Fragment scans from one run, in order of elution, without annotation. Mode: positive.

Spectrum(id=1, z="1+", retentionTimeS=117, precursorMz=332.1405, ions={240.1123: 28, 245.1082: 323, 246.1121: 42, 268.1453: 51, 288.1506: 435, 289.1538: 67, 308.9010: 28, 332.1406: 999})

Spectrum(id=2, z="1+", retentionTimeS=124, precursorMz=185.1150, ions={61.0112: 177, 79.0216: 283, 84.9603: 999, 93.0373: 263, 95.0163: 141, 102.9706: 150, 120.9652: 736, 143.9809: 137, 163.1151: 368, 185.1149: 569})

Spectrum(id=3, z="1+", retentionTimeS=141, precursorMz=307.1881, ions={90.9772: 92, 121.0283: 108, 174.9010: 83, 176.0493: 63, 192.9109: 88, 202.8953: 361, 220.9058: 999, 238.9173: 235, 243.9221: 126, 307.1878: 810})

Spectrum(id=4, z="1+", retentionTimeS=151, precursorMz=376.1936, ions={66.0269: 44, 333.1513: 221, 335.1670: 999, 336.1714: 111})

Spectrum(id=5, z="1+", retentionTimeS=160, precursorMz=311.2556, ions={57.0706: 54, 69.0710: 96, 83.0861: 93, 95.0863: 85, 97.1017: 70, 109.1019: 89, 121.1018: 45, 123.0422: 43, 237.1103: 66, 311.2559: 999})

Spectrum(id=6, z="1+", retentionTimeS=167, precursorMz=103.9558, ions={58.0659: 104, 60.0815: 403, 62.9299: 999})

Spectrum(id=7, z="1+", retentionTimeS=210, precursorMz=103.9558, ions={60.0815: 550, 62.9298: 999, 63.0111: 259, 64.0188: 301, 76.0703: 140})

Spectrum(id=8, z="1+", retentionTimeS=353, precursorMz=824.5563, ions={67.0550: 59, 71.0736: 87, 86.0970: 931, 146.9815: 158, 162.9557: 999, 184.0733: 891, 200.1200: 49, 368.4092: 52, 409.1585: 48, 722.8194: 49})

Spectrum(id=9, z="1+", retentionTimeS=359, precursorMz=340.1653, ions={171.0113: 226, 172.9909: 225, 176.9856: 513, 187.0063: 324, 189.0047: 259, 191.0009: 999, 205.0165: 318, 227.0373: 309, 241.0521: 238, 340.1653: 286})

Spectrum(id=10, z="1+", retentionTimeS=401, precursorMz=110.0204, ions={72.9378: 49, 77.9994: 178, 87.0046: 999, 88.0046: 51, 96.0097: 59})

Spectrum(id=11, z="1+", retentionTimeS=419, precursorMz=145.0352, ions={62.9298: 53, 84.9603: 186, 97.0081: 86, 103.9562: 53, 121.9664: 258, 122.0195: 999, 126.9722: 44})

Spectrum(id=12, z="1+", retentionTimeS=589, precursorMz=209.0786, ions={84.9602: 999, 102.9706: 165, 125.9865: 130, 143.9966: 212, 149.0600: 170, 176.9808: 93, 186.9652: 453, 203.9391: 180, 204.9739: 50, 209.0780: 127})

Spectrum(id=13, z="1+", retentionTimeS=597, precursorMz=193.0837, ions={58.0659: 338, 68.9434: 54, 70.9427: 85, 107.0502: 42, 111.9686: 373, 129.9792: 198, 135.0441: 999, 141.9592: 47})

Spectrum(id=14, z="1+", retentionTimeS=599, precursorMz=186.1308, ions={61.0112: 198, 79.0218: 261, 84.9603: 999, 93.0371: 245, 95.0163: 185, 102.9709: 129, 120.9648: 135, 122.9649: 184, 163.1149: 327, 164.0305: 171})

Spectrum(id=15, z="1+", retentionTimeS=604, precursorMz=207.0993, ions={84.9603: 999, 102.9706: 151, 115.9643: 133, 120.9810: 41, 125.9863: 169, 133.9748: 42, 143.9968: 234})

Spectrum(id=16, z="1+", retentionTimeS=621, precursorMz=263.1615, ions={57.9366: 63, 81.0707: 68, 95.0860: 75, 112.9517: 60, 123.0803: 93, 263.1623: 999})

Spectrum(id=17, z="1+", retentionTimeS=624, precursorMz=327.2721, ions={77.0059: 161, 95.0164: 845, 116.9723: 142, 118.9676: 210, 235.8963: 537, 240.8743: 212, 245.8806: 168, 262.8953: 284, 263.8905: 999, 327.2704: 184})

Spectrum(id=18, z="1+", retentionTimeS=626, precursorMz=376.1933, ions={91.9232: 105, 176.7995: 42, 184.0727: 53, 333.1510: 185, 334.1706: 76, 335.1670: 999, 336.1678: 198, 353.7745: 43, 357.7701: 44, 376.1958: 46})

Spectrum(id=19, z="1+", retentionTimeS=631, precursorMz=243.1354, ions={123.0443: 260, 243.1358: 999})

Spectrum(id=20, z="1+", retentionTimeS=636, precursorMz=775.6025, ions={86.0968: 123, 124.9998: 49, 184.0734: 999, 185.0770: 107, 385.2739: 81})

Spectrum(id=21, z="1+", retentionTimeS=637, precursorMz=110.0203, ions={77.9994: 145, 87.0046: 999, 96.0098: 90})

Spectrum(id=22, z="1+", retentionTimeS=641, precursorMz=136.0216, ions={67.0548: 33, 79.0547: 19, 91.0548: 22, 95.0861: 51, 107.0859: 40, 109.0656: 27, 109.1015: 26, 119.0856: 21, 121.0890: 58, 136.0217: 999})

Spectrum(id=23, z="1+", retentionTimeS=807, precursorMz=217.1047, ions={123.9212: 83, 132.1211: 67, 175.0971: 120, 176.0928: 87, 217.1039: 999})

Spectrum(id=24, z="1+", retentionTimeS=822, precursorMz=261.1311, ions={53.7678: 30, 73.2692: 36, 119.3741: 44, 129.6756: 39, 261.1312: 999})

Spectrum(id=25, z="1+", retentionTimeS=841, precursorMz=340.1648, ions={132.9959: 239, 159.0115: 233, 172.9901: 294, 176.9852: 555, 187.0067: 355, 191.0009: 999, 192.0035: 223, 205.0162: 408, 227.0372: 370, 241.0540: 223})

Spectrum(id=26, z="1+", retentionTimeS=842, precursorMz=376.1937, ions={331.1360: 69, 333.1514: 206, 334.1671: 53, 335.1668: 999, 336.1699: 166})

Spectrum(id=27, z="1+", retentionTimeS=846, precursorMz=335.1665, ions={55.9351: 39, 84.9601: 121, 90.9481: 52, 158.8520: 47, 255.0683: 65, 270.8687: 100, 331.1363: 112, 333.1503: 357, 335.1671: 999})

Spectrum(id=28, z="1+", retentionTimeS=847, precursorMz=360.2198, ions={56.9657: 47, 319.1944: 999, 320.1990: 108, 337.2049: 904, 337.2458: 46, 338.2101: 125})

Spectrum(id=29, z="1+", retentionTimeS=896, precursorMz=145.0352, ions={62.9298: 73, 67.9356: 41, 84.9603: 203, 85.9460: 47, 97.0081: 94, 103.9561: 69, 121.9664: 330, 122.0195: 999, 126.9723: 45, 140.9512: 41})

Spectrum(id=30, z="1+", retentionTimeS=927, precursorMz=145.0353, ions={84.9603: 180, 97.0081: 102, 121.9665: 54, 122.0195: 999})

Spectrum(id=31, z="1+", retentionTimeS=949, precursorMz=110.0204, ions={68.9434: 90, 72.9378: 92, 77.9994: 139, 87.0046: 999, 88.0051: 47, 90.9482: 67, 96.0098: 84})

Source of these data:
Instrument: Q Exactive
Study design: Serum from mice infected with LCMV was profiled by untargeted LC-MS/MS using an extraction protocol with a No Phree kit.
This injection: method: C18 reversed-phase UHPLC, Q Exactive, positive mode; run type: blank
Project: Lab Serum Samples - No Phree Kit 020520
